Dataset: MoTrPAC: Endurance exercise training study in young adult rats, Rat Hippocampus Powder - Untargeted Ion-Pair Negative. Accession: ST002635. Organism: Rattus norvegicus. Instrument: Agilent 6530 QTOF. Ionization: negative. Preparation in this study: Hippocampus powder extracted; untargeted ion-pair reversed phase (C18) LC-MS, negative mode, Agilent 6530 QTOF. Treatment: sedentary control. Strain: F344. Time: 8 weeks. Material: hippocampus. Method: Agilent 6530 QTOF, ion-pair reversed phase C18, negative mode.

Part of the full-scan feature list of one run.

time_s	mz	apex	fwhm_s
514	1140.104	1.0e3	11
514	61.381	1.0e3	8
514	81.385	9.8e2	6
514	64.258	9.4e2	8
515	450.041	4.9e3	16
515	1081.140	3.5e3	10
515	1160.140	3.1e3	12
515	368.038	2.5e3	13
515	63.373	2.3e3	8
515	797.104	2.1e3	14
515	63.292	2.0e3	9
515	52.854	1.7e3	9
515	63.535	1.6e3	6
515	707.135	1.6e3	10
515	1063.673	1.6e3	9
515	749.038	1.5e3	12
515	507.020	1.4e3	12
515	814.074	1.4e3	13
515	52.927	1.2e3	7
515	65.152	1.2e3	8
515	718.107	1.2e3	12
515	956.192	1.1e3	9
515	93.768	1.1e3	8
515	1099.110	1.1e3	12
515	466.014	1.1e3	12
515	83.064	1.1e3	4
515	802.082	1.1e3	15
515	83.357	9.6e2	6
516	794.061	3.1e3	13
516	526.027	2.9e3	15
516	1084.648	2.9e3	6
516	900.125	2.3e3	11
516	816.044	2.2e3	9
516	529.004	1.5e3	14
516	453.017	1.4e3	15
516	516.051	1.4e3	15
516	586.049	1.3e3	8
516	942.613	1.2e3	4
517	1100.115	4.1e3	14
517	513.036	3.6e3	9
